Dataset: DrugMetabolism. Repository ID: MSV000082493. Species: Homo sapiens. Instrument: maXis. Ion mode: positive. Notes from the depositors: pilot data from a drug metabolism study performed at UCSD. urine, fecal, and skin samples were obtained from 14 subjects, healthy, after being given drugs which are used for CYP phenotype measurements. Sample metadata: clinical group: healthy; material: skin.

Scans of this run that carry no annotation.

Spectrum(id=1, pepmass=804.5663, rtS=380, peak_list={99.0748: 63, 108.0803: 31, 115.0709: 38, 117.0861: 100, 175.1302: 42, 186.1209: 80, 215.1410: 66, 233.1723: 41, 244.1648: 53, 273.1860: 48, 291.2198: 20, 302.2077: 69, 331.2129: 37, 389.2561: 25, 447.2923: 67, 505.3360: 41, 563.3720: 38, 621.4160: 35, 679.4655: 29, 737.4938: 22, 795.5467: 21, 801.0368: 29})

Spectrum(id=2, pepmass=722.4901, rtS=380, peak_list={115.0700: 4, 117.0848: 9, 157.1191: 5, 175.1304: 14, 233.1747: 8, 295.2630: 5, 383.1408: 6, 439.2028: 10, 495.2664: 26, 496.2689: 7, 551.3293: 35, 552.3309: 9, 553.3412: 3, 607.3897: 41, 608.3932: 19, 609.3947: 6, 663.4536: 100, 664.4559: 55, 665.4583: 13, 685.4350: 16, 686.4315: 3, 686.4611: 3})

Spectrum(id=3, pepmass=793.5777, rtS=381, peak_list={87.0386: 27, 99.0738: 14, 101.0909: 17, 108.0800: 29, 115.0709: 36, 117.0855: 86, 137.1024: 49, 157.1183: 41, 166.1254: 38, 175.1295: 100, 195.1474: 26, 204.1514: 32, 215.1630: 12, 233.1728: 94, 262.1913: 54, 291.2155: 44, 320.2392: 14, 349.2577: 16, 367.2641: 11, 407.2967: 14, 483.3520: 13, 541.3986: 12})

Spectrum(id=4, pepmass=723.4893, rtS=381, peak_list={99.0756: 2, 108.0803: 6, 115.0703: 3, 117.0859: 7, 175.1298: 8, 233.1719: 4, 383.1443: 2, 439.2021: 5, 495.2645: 15, 496.2670: 7, 551.3300: 29, 552.3359: 7, 607.3911: 56, 608.3979: 21, 609.3935: 4, 663.4537: 100, 664.4588: 48, 665.4576: 11, 685.4363: 20, 686.4426: 4})

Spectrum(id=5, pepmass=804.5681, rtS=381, peak_list={87.0376: 33, 99.0745: 33, 115.0709: 34, 117.0859: 100, 157.1010: 44, 157.1181: 45, 175.1279: 68, 186.1211: 77, 215.1490: 32, 233.1760: 41, 244.1623: 87, 273.1847: 79, 302.2092: 37, 331.2233: 33, 447.2954: 50, 505.3343: 32, 561.3624: 31, 563.3763: 37, 621.4128: 41, 679.4565: 34, 737.5048: 34, 801.0444: 43})

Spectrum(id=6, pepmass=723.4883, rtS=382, peak_list={117.0857: 4, 137.1010: 2, 175.1302: 2, 233.1736: 2, 295.2656: 2, 383.1399: 4, 439.1984: 9, 440.2111: 3, 495.2643: 26, 496.2662: 8, 551.3302: 39, 552.3307: 16, 607.3911: 51, 608.3947: 16, 609.3958: 4, 663.4530: 100, 664.4586: 49, 665.4633: 11, 666.4714: 3, 685.4357: 20, 686.4385: 5})

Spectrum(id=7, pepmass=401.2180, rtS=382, peak_list={97.0918: 6, 109.0988: 6, 131.9725: 9, 151.9691: 7, 159.0811: 6, 163.0692: 20, 263.0542: 7, 273.0427: 6, 278.0868: 15, 315.9831: 7, 349.9858: 6, 350.7870: 5, 352.6786: 100, 353.1680: 12, 353.6887: 14, 354.1736: 28, 354.6747: 13, 360.1935: 16, 367.3660: 7, 389.7116: 11, 390.6999: 6, 399.3070: 56})

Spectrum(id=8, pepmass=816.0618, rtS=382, peak_list={99.0745: 2, 117.0857: 3, 175.1294: 2, 215.1438: 3, 233.1740: 2, 244.1632: 2, 273.1870: 2, 302.2054: 2, 331.2314: 2, 389.2509: 2, 438.2843: 1, 447.2870: 2, 496.3294: 2, 554.3670: 1, 607.3896: 2, 812.5723: 2, 813.0860: 6, 813.5875: 11, 813.6433: 5, 814.0913: 4, 814.5512: 12, 816.0586: 100})

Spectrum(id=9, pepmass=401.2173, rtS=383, peak_list={105.0243: 8, 115.9555: 11, 121.9491: 5, 137.0539: 5, 191.1411: 10, 222.0047: 5, 232.0334: 6, 287.2163: 7, 344.6661: 7, 352.6798: 100, 353.1803: 52, 353.6806: 28, 355.1782: 9, 356.9977: 9, 360.2026: 6, 367.9980: 8, 378.0176: 5, 389.7038: 13, 390.2078: 6, 391.6988: 6, 398.2224: 6, 399.3072: 50})

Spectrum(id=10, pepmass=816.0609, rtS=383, peak_list={99.0765: 2, 115.0711: 2, 117.0867: 2, 157.1156: 2, 175.1292: 4, 215.1449: 2, 267.1824: 1, 299.0570: 3, 302.2067: 3, 337.1006: 2, 409.2630: 2, 447.2802: 1, 496.3221: 2, 652.5808: 4, 812.0798: 1, 812.5586: 2, 813.0866: 6, 813.5765: 6, 813.6422: 7, 814.0881: 6, 814.5500: 12, 816.0618: 100})

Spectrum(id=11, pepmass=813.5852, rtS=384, peak_list={117.0797: 23, 157.1021: 17, 157.1158: 17, 186.1197: 20, 233.1785: 27, 255.1474: 19, 267.1779: 15, 331.2234: 20, 380.2427: 32, 438.2737: 17, 447.2944: 20, 467.3067: 21, 563.3762: 18, 619.3979: 19, 621.4125: 28, 652.5929: 25, 663.4568: 46, 720.6489: 18, 795.5494: 25, 811.5936: 24, 812.0616: 21, 813.5887: 100})

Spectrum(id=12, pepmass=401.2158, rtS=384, peak_list={115.9552: 8, 163.0394: 6, 163.0712: 9, 164.0742: 6, 213.0429: 6, 297.2189: 8, 346.6510: 6, 347.9901: 6, 349.9901: 6, 352.6768: 100, 353.0175: 6, 353.1801: 33, 353.6751: 31, 354.1781: 21, 359.9887: 7, 360.1892: 12, 365.3114: 7, 367.9861: 13, 373.1960: 7, 389.7085: 19, 391.2376: 7, 399.3097: 68})

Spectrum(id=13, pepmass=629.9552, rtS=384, peak_list={81.0195: 13, 115.0711: 10, 115.1074: 50, 117.0871: 12, 173.1494: 53, 174.1552: 18, 175.1256: 14, 185.1315: 18, 214.1580: 17, 231.1938: 16, 233.1785: 13, 243.1663: 12, 255.1634: 8, 272.6968: 22, 291.2184: 21, 311.2205: 12, 330.2439: 12, 411.3651: 13, 412.3822: 10, 608.4267: 9, 608.5651: 8, 627.4822: 100})

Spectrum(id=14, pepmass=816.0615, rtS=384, peak_list={87.0363: 4, 117.0854: 3, 150.1059: 3, 157.1157: 3, 175.1301: 3, 176.1342: 2, 186.1224: 3, 244.1675: 3, 291.2114: 3, 302.2102: 3, 355.0696: 4, 409.2611: 3, 438.2810: 3, 496.3229: 4, 501.3843: 3, 554.3685: 2, 737.5062: 2, 813.0753: 9, 813.6399: 14, 814.0869: 4, 814.5479: 11, 816.0618: 100})

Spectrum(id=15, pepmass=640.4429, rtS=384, peak_list={117.0845: 5, 117.9561: 3, 157.1045: 5, 173.1528: 5, 175.1257: 6, 185.1344: 4, 206.1376: 4, 224.1731: 6, 244.1810: 3, 253.1725: 4, 263.1873: 5, 315.1855: 3, 328.6829: 3, 411.3640: 10, 540.0160: 4, 573.0086: 3, 623.5234: 3, 631.5425: 4, 637.5369: 9, 638.4539: 7, 638.5023: 7, 640.4461: 100})

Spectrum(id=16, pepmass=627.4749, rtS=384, peak_list={81.0244: 7, 115.1062: 10, 117.0858: 9, 157.1361: 5, 173.1517: 14, 175.1328: 5, 209.9519: 3, 214.1539: 9, 232.1786: 4, 233.1787: 3, 243.1761: 10, 273.9655: 4, 289.9478: 5, 337.1006: 5, 371.2360: 3, 395.9693: 4, 623.0275: 4, 624.0337: 100, 625.0363: 20, 625.4222: 6, 625.4890: 4, 627.4821: 37})

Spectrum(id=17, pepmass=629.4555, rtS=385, peak_list={81.0243: 28, 85.0929: 14, 115.0710: 13, 115.1067: 77, 116.1127: 13, 117.0863: 54, 137.1016: 15, 173.1489: 45, 174.1516: 15, 175.1316: 25, 185.1282: 50, 193.1597: 10, 195.1456: 13, 214.1537: 72, 233.1709: 14, 243.1708: 22, 272.1975: 24, 301.2229: 15, 347.2753: 11, 407.3679: 10, 429.2699: 10, 627.4813: 100})

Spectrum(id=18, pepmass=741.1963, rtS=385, peak_list={117.0856: 20, 149.0410: 25, 157.1202: 12, 175.1261: 22, 221.0859: 15, 225.0384: 21, 239.0893: 31, 240.0963: 18, 281.0481: 40, 299.0618: 100, 300.0607: 43, 301.0582: 22, 355.0695: 34, 356.0740: 12, 359.0280: 26, 415.0297: 15, 429.0878: 30, 430.0899: 13, 438.2903: 12, 503.1047: 42, 504.1028: 22, 739.5782: 17})

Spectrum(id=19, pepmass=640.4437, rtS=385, peak_list={127.1093: 3, 173.1531: 7, 185.1296: 3, 214.1252: 4, 251.1842: 3, 272.1933: 4, 283.2382: 3, 325.2003: 4, 338.1051: 4, 359.2401: 3, 380.2373: 3, 381.2677: 3, 391.8003: 3, 395.3611: 3, 411.3601: 5, 483.8453: 3, 505.3560: 3, 637.3906: 4, 637.4987: 4, 638.4100: 4, 638.4650: 11, 640.4424: 100})

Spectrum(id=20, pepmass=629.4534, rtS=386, peak_list={81.0234: 25, 101.0920: 15, 115.1082: 46, 117.0873: 15, 118.0767: 10, 159.1358: 12, 173.1504: 100, 175.1287: 34, 185.1307: 16, 214.1562: 41, 231.1900: 10, 233.1684: 15, 243.1808: 25, 272.2007: 13, 323.2940: 11, 369.2623: 17, 371.2413: 20, 543.3810: 13, 619.4395: 11, 621.4465: 11, 626.4229: 13, 627.4785: 64})

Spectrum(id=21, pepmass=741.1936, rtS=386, peak_list={117.0871: 42, 262.2494: 29, 281.0476: 23, 299.0600: 100, 300.0574: 22, 301.0570: 25, 355.0694: 38, 357.0718: 16, 359.0290: 23, 415.0342: 25, 429.0879: 50, 430.0814: 14, 467.3063: 18, 503.1116: 39, 504.1180: 14, 505.1108: 14, 532.5071: 16, 544.5108: 16, 554.3733: 14, 562.5149: 28, 724.5679: 21, 737.5803: 15})

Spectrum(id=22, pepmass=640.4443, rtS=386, peak_list={81.0261: 3, 101.0906: 3, 115.1073: 3, 166.1300: 3, 173.1162: 3, 189.1563: 3, 231.1922: 6, 273.1847: 3, 317.2132: 3, 320.2261: 3, 325.1937: 4, 326.2217: 4, 386.2291: 3, 437.3508: 4, 503.3302: 3, 550.9750: 3, 576.8766: 3, 633.3957: 3, 637.5144: 4, 637.9604: 3, 638.5328: 6, 640.4449: 100})

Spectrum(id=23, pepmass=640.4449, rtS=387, peak_list={101.0999: 3, 115.1081: 3, 117.0861: 3, 124.1171: 2, 157.1153: 3, 217.1053: 5, 257.9105: 3, 283.2251: 3, 291.2169: 4, 325.2002: 5, 327.1347: 3, 337.1020: 7, 338.1161: 3, 411.3783: 4, 457.2656: 2, 466.3756: 2, 541.2695: 2, 559.3516: 2, 637.5380: 2, 637.9595: 4, 638.4749: 4, 640.4468: 100})

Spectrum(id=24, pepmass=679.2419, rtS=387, peak_list={99.0769: 3, 166.1254: 2, 175.1300: 3, 215.1473: 3, 247.8248: 3, 273.1839: 2, 337.1039: 45, 338.1095: 13, 365.1354: 100, 366.1383: 25, 367.1428: 3, 409.2659: 4, 439.3728: 3, 467.8090: 3, 496.3225: 2, 525.3558: 2, 607.3922: 4, 663.4445: 6, 664.4545: 5, 677.4756: 5, 677.5411: 5})

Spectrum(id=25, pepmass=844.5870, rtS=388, peak_list={116.0747: 9, 117.0802: 9, 175.1288: 6, 186.1218: 9, 195.1405: 5, 206.1531: 6, 295.1923: 6, 365.1434: 5, 389.2498: 6, 395.3665: 5, 445.2858: 7, 447.2933: 5, 485.3470: 5, 505.3377: 7, 506.3392: 5, 840.6548: 6, 841.5976: 11, 841.6558: 7, 841.9116: 12, 842.5951: 10, 842.6713: 17, 844.5829: 100})

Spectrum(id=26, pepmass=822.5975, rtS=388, peak_list={87.0385: 20, 99.0738: 18, 101.0905: 23, 108.0810: 14, 115.0717: 32, 117.0859: 49, 137.1028: 36, 157.1207: 49, 166.1254: 29, 173.1514: 16, 175.1314: 100, 200.1180: 13, 204.1535: 38, 215.1650: 20, 231.1535: 14, 233.1728: 80, 262.1963: 47, 291.2171: 41, 320.2383: 14, 337.1087: 13, 367.2724: 17, 465.3445: 15})

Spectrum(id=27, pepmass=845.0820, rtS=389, peak_list={117.0860: 14, 175.1136: 6, 186.1216: 6, 195.1470: 7, 208.1798: 5, 224.1691: 6, 233.1730: 7, 273.1855: 6, 286.1643: 5, 297.9950: 5, 337.1095: 5, 365.1382: 5, 367.2635: 5, 841.0872: 5, 841.5800: 5, 841.6733: 9, 841.9257: 6, 842.0981: 11, 842.5938: 12, 842.6604: 6, 843.5039: 6, 845.0824: 100})

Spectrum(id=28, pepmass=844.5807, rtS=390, peak_list={81.0240: 2, 87.0385: 2, 101.0895: 3, 115.0697: 2, 117.0852: 6, 166.1222: 2, 186.1196: 3, 233.1705: 5, 235.1605: 2, 243.1604: 2, 291.2127: 2, 312.2286: 2, 447.2914: 3, 505.3329: 2, 563.3785: 4, 737.4919: 3, 841.5929: 3, 841.6688: 5, 842.0959: 9, 842.5948: 6, 843.0591: 3, 844.5795: 100})

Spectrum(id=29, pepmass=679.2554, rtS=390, peak_list={115.0717: 2, 117.0820: 4, 166.1234: 2, 186.1089: 2, 233.1746: 3, 337.1044: 40, 338.1059: 12, 365.1366: 100, 366.1375: 27, 367.1381: 2, 409.2657: 2})

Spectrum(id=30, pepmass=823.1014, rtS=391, peak_list={99.0751: 28, 101.0904: 11, 108.0815: 43, 115.0709: 23, 117.0860: 58, 137.1024: 35, 157.1195: 24, 166.1238: 34, 175.1306: 81, 195.1455: 20, 204.1513: 31, 224.1683: 9, 233.1723: 100, 262.1937: 36, 291.2166: 42, 291.7161: 10, 309.2271: 11, 320.2360: 14, 320.7414: 10, 349.2600: 22, 425.3075: 12, 483.3597: 9})

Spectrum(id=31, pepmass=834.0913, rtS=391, peak_list={99.0736: 28, 101.0923: 47, 115.0714: 45, 117.0876: 47, 157.1212: 38, 175.1295: 100, 186.1217: 65, 206.1353: 29, 215.1421: 59, 233.1740: 44, 244.1638: 55, 273.1851: 79, 302.2088: 62, 331.2246: 44, 389.2523: 37, 447.2933: 51, 505.3349: 43, 563.3770: 63, 621.4188: 57, 679.4594: 65, 795.5429: 31, 830.0574: 50})

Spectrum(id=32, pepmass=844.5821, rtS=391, peak_list={117.0826: 2, 137.1020: 2, 157.1155: 2, 159.1357: 3, 175.1324: 7, 186.1203: 3, 197.1570: 1, 215.1450: 2, 233.1756: 2, 273.1837: 2, 273.2081: 1, 302.2112: 3, 389.2612: 1, 447.3224: 2, 621.4087: 3, 679.4687: 3, 841.5958: 2, 841.6833: 2, 842.1106: 8, 842.6010: 8, 843.0571: 4, 844.5813: 100})

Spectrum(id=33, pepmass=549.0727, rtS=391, peak_list={79.0594: 26, 87.0375: 21, 99.0741: 51, 108.0824: 79, 117.0864: 100, 138.1098: 16, 157.1186: 19, 175.1313: 77, 194.9761: 17, 204.1562: 29, 233.1676: 31, 234.1739: 21, 251.2463: 24, 251.2687: 18, 291.2219: 38, 305.1336: 29, 337.1022: 35, 365.1296: 26, 367.2753: 24, 546.4320: 20, 546.4740: 16, 547.4374: 18})

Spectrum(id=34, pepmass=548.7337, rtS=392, peak_list={87.0401: 14, 108.0802: 100, 115.0696: 22, 117.0863: 67, 145.1007: 19, 157.1191: 19, 166.1259: 32, 174.1223: 11, 175.1285: 40, 176.1341: 10, 195.1540: 15, 233.1730: 21, 279.2487: 12, 291.2164: 37, 295.2293: 9, 298.3555: 9, 337.1052: 26, 367.2746: 23, 494.0155: 15, 507.2202: 11, 525.9026: 10, 546.2960: 11})

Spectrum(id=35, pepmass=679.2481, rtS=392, peak_list={175.1298: 5, 177.1125: 2, 291.2191: 3, 337.1045: 58, 338.1073: 9, 365.1364: 100, 366.1396: 19, 367.1363: 4, 677.5590: 4})

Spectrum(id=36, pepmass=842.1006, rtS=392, peak_list={87.0383: 20, 99.0758: 72, 108.0778: 19, 117.0863: 80, 137.1015: 23, 175.1281: 26, 186.1256: 31, 195.1467: 23, 215.1363: 19, 233.1725: 30, 291.2143: 33, 331.2236: 18, 337.1118: 27, 389.2532: 23, 581.4130: 21, 621.4243: 22, 679.4495: 26, 737.4923: 19, 795.5447: 22, 836.7817: 21, 839.6544: 100, 842.1018: 90})

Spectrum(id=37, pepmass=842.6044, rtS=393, peak_list={99.0749: 17, 115.0682: 27, 117.0857: 100, 166.1224: 20, 175.1301: 62, 186.1221: 15, 215.1381: 14, 215.1620: 16, 233.1672: 17, 234.1784: 14, 244.1645: 16, 322.2181: 15, 331.2286: 26, 371.2372: 13, 447.2882: 23, 505.3321: 15, 795.5168: 17, 839.6561: 52, 840.1385: 15, 840.2416: 13, 840.6760: 41, 842.6088: 54})

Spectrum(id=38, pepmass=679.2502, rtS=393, peak_list={87.0372: 2, 99.0744: 2, 117.0861: 3, 337.1034: 59, 338.1084: 13, 365.1345: 100, 366.1374: 22, 367.1456: 5})

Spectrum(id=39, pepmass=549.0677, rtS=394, peak_list={95.0807: 17, 108.0803: 55, 115.0689: 52, 117.0871: 100, 137.1033: 59, 157.1148: 39, 166.1239: 44, 175.1284: 80, 204.1502: 25, 231.1521: 16, 233.0796: 20, 233.1718: 71, 244.1507: 12, 255.2336: 14, 262.1398: 15, 262.2495: 18, 282.2871: 16, 294.2845: 14, 305.1446: 18, 337.1037: 17, 483.3538: 20, 547.4238: 23})

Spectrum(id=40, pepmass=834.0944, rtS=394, peak_list={99.0744: 65, 117.0876: 71, 157.1188: 30, 159.1364: 26, 175.1311: 86, 186.1211: 95, 215.1438: 72, 233.1720: 49, 244.1639: 100, 273.1860: 79, 302.2076: 75, 331.2264: 43, 331.7296: 24, 389.2568: 37, 447.2927: 52, 563.3812: 46, 621.4196: 35, 679.4587: 29, 737.5024: 40, 795.5498: 25, 830.5577: 32, 831.6168: 32})

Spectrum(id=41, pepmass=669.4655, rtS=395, peak_list={87.0410: 7, 108.0749: 6, 117.0889: 9, 133.0808: 4, 157.0923: 4, 157.1139: 6, 175.1315: 4, 215.1481: 5, 235.1471: 6, 253.1932: 5, 298.8767: 5, 325.1950: 4, 365.1351: 10, 395.9452: 5, 404.8229: 5, 411.3560: 4, 554.3640: 7, 666.9937: 7, 667.4952: 4, 667.5464: 17, 667.6141: 4, 669.4651: 100})

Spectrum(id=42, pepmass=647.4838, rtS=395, peak_list={101.0906: 4, 115.1070: 9, 117.0877: 17, 173.1491: 12, 174.1522: 2, 175.1300: 13, 233.1710: 5, 291.2224: 2, 337.1046: 100, 338.1071: 18, 644.5050: 2})

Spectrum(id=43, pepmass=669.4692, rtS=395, peak_list={101.0746: 3, 108.0790: 4, 117.0885: 6, 166.0874: 4, 166.1199: 6, 173.1540: 5, 175.1288: 4, 176.1373: 3, 177.1200: 3, 195.1527: 4, 227.0744: 4, 233.1756: 3, 259.1836: 4, 291.2145: 3, 337.1218: 3, 365.1440: 4, 665.5481: 4, 666.3966: 5, 666.5208: 8, 667.4454: 6, 667.5479: 19, 669.4675: 100})

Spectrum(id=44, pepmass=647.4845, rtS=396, peak_list={115.0708: 5, 115.1067: 15, 117.0869: 14, 173.1521: 11, 174.1541: 2, 175.1319: 11, 176.1319: 3, 233.1711: 5, 337.1041: 100, 338.1063: 16})

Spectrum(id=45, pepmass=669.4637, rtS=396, peak_list={115.0692: 4, 117.0841: 4, 173.1539: 5, 218.2036: 6, 234.1743: 6, 264.1802: 7, 299.2126: 4, 309.2805: 6, 311.2911: 5, 325.1679: 4, 325.2090: 5, 365.1347: 5, 365.1607: 6, 396.2289: 4, 408.6731: 5, 505.3301: 6, 563.3775: 5, 658.9560: 4, 666.5382: 9, 667.4846: 16, 667.5447: 24, 669.4669: 100})

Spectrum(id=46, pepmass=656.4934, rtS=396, peak_list={81.0255: 39, 115.1062: 33, 117.0854: 23, 173.1306: 13, 173.1532: 35, 185.1294: 21, 214.1518: 41, 231.2020: 19, 233.1725: 13, 243.1692: 28, 282.2754: 11, 283.2538: 11, 313.2118: 11, 337.1064: 44, 338.1050: 100, 339.1086: 35, 371.2360: 13, 387.2695: 17, 487.3026: 11, 653.5129: 14, 654.5543: 13, 654.6014: 11})

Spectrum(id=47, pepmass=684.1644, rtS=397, peak_list={99.0746: 26, 108.0808: 68, 115.0712: 20, 117.0860: 100, 137.1041: 33, 157.1193: 21, 166.1241: 77, 175.1304: 98, 195.1413: 36, 233.1774: 34, 291.2135: 19, 307.2630: 14, 309.2302: 14, 337.1039: 49, 338.1041: 36, 339.1098: 13, 365.1339: 44, 366.1380: 58, 367.1400: 34, 425.3141: 20, 483.3462: 20, 484.3676: 12})

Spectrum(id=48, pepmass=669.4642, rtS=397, peak_list={117.0830: 14, 166.1241: 8, 175.1272: 5, 185.1362: 5, 207.1268: 5, 309.2760: 6, 337.0966: 5, 351.2715: 7, 360.0369: 6, 365.1121: 6, 365.1444: 10, 405.3428: 5, 521.4808: 6, 618.8946: 5, 634.2261: 5, 665.5331: 8, 666.4635: 6, 666.5366: 6, 667.3884: 6, 667.4895: 9, 667.5405: 17, 669.4657: 100})

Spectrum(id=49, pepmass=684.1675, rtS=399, peak_list={99.0751: 39, 101.0914: 23, 108.0805: 55, 115.0715: 38, 117.0880: 100, 118.0888: 22, 137.1058: 32, 157.1192: 16, 166.1246: 77, 174.1154: 22, 175.1281: 98, 204.1532: 20, 224.1642: 34, 233.1736: 57, 308.2670: 17, 338.1120: 26, 339.1093: 18, 365.1399: 23, 366.1403: 90, 367.1372: 35, 680.5466: 50, 681.5559: 29})

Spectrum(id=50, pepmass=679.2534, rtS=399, peak_list={117.0873: 2, 175.1308: 5, 195.1461: 2, 337.1029: 42, 338.1085: 11, 339.1130: 2, 365.1352: 100, 366.1402: 25, 367.1465: 2})

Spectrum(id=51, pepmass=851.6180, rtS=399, peak_list={87.0388: 21, 99.0728: 50, 108.0808: 50, 115.0694: 31, 117.0851: 80, 137.1049: 45, 157.1199: 31, 159.1362: 23, 166.1264: 18, 173.1115: 18, 175.1285: 73, 195.1484: 19, 204.1520: 37, 224.1711: 22, 233.1710: 100, 262.1920: 87, 291.2148: 43, 291.7179: 17, 378.7812: 15, 425.3057: 19, 483.3474: 15, 847.6344: 27})

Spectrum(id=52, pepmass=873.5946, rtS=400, peak_list={117.0928: 4, 141.0250: 5, 157.1221: 4, 175.1274: 4, 186.1194: 5, 244.1684: 5, 284.8789: 4, 504.3234: 6, 598.7054: 4, 621.4137: 7, 679.4499: 7, 737.5125: 4, 738.5012: 4, 801.6451: 5, 853.5995: 6, 869.6107: 4, 870.1190: 7, 871.0421: 4, 871.1176: 7, 871.1792: 5, 871.6301: 22, 873.6040: 100})

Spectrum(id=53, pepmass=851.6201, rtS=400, peak_list={99.0769: 18, 101.0905: 39, 108.0812: 22, 115.0698: 32, 117.0859: 52, 137.1035: 18, 157.1197: 23, 166.1240: 31, 175.1301: 100, 195.1471: 14, 204.1521: 47, 215.1564: 11, 233.1729: 97, 262.1955: 55, 291.2145: 56, 292.2202: 14, 320.2370: 22, 349.2656: 13, 425.3051: 18, 483.3526: 20, 599.4321: 13, 847.6265: 11})

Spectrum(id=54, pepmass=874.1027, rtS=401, peak_list={158.1214: 4, 165.1010: 2, 175.1347: 5, 186.1210: 4, 262.1825: 2, 447.3160: 2, 505.3339: 4, 506.3326: 3, 563.3784: 5, 603.1266: 3, 703.1165: 2, 795.5510: 3, 822.5457: 2, 824.9244: 3, 853.5880: 3, 870.1432: 4, 871.1163: 5, 871.6362: 4, 871.6882: 2, 872.1218: 7, 872.6000: 20, 874.1050: 100})

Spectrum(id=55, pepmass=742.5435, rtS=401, peak_list={87.0386: 10, 99.0725: 22, 101.0904: 8, 108.0824: 20, 115.0680: 27, 117.0857: 100, 137.1037: 38, 157.1226: 11, 175.1301: 71, 195.1495: 14, 204.1534: 16, 224.1715: 19, 233.1719: 47, 262.1961: 13, 283.2622: 9, 291.2158: 12, 349.2429: 9, 367.2737: 13, 408.2961: 8, 425.3041: 11, 433.2961: 9, 739.5793: 9})

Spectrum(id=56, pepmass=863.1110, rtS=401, peak_list={99.0757: 33, 101.0895: 47, 115.0718: 36, 117.0868: 68, 159.1355: 38, 175.1292: 63, 186.1213: 70, 215.1410: 60, 233.1710: 53, 243.1556: 36, 244.1641: 79, 273.1869: 100, 302.2040: 78, 331.2294: 68, 389.2644: 47, 505.3387: 42, 563.3788: 48, 737.4936: 56, 795.5388: 31, 859.0740: 38, 859.5827: 31, 861.2601: 33})

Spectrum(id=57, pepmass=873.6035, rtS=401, peak_list={117.0855: 3, 157.1229: 2, 185.1205: 2, 186.1226: 3, 215.1430: 2, 229.1395: 2, 233.1836: 3, 234.1754: 2, 273.1813: 3, 499.3658: 2, 505.3529: 2, 550.8554: 2, 563.3912: 4, 583.3839: 2, 650.3754: 2, 680.4588: 2, 862.6096: 2, 868.6125: 2, 870.6337: 2, 871.1304: 6, 871.6199: 6, 873.6016: 100})

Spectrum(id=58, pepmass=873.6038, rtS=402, peak_list={101.0855: 2, 117.0851: 2, 157.1148: 2, 186.1226: 4, 215.1494: 2, 306.2053: 1, 311.2208: 2, 329.1871: 1, 331.2372: 2, 429.2904: 2, 505.3428: 2, 506.3489: 2, 554.8735: 2, 563.3767: 2, 621.4208: 1, 735.4852: 2, 863.6359: 1, 869.5615: 2, 870.6282: 2, 871.1248: 7, 871.6306: 5, 873.5989: 100})

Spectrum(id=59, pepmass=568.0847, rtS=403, peak_list={87.0359: 18, 99.0740: 24, 101.0910: 13, 108.0798: 53, 109.0811: 16, 115.0688: 12, 117.0855: 100, 137.1005: 21, 157.1196: 16, 166.1262: 24, 175.1301: 68, 176.1354: 12, 204.1521: 15, 233.1671: 13, 239.2345: 13, 282.2761: 24, 367.2749: 14, 411.3635: 61, 425.3119: 16, 485.3774: 24, 565.5619: 33, 566.4377: 16})

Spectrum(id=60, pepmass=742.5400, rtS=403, peak_list={87.0381: 10, 99.0741: 37, 108.0810: 22, 115.0706: 13, 117.0856: 100, 118.0877: 22, 137.1024: 38, 157.1168: 25, 166.1247: 23, 167.1293: 12, 175.1294: 90, 176.1351: 14, 233.1754: 52, 283.2637: 15, 291.2108: 18, 337.1166: 13, 349.2567: 19, 407.2951: 13, 483.3523: 24, 541.3823: 11, 599.4441: 12, 657.4804: 10})

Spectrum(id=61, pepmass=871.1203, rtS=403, peak_list={117.0880: 34, 160.1021: 29, 175.1301: 49, 186.1221: 62, 206.1380: 76, 233.1761: 72, 292.2184: 42, 331.7180: 41, 350.2655: 35, 403.2496: 36, 448.3085: 30, 468.2828: 28, 505.3271: 44, 561.3492: 33, 563.3753: 50, 564.3773: 29, 621.4178: 73, 679.4532: 64, 854.5771: 40, 867.5366: 29, 867.9045: 30, 871.1125: 100})

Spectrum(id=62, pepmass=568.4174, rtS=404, peak_list={87.0381: 31, 101.0917: 29, 108.0814: 100, 115.0720: 21, 117.0858: 97, 137.1030: 67, 157.1183: 23, 166.1247: 29, 175.1284: 89, 176.1365: 17, 195.1470: 15, 233.1732: 93, 239.2406: 17, 291.2170: 20, 291.7194: 14, 309.2267: 19, 411.3589: 69, 412.3611: 19, 425.3104: 17, 484.3466: 15, 565.5457: 16, 566.5651: 32})

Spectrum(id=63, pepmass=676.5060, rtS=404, peak_list={115.0702: 2, 115.1062: 5, 117.0844: 10, 176.1376: 2, 195.1504: 3, 233.1762: 5, 337.1044: 40, 338.1072: 7, 365.1357: 100, 366.1380: 15})
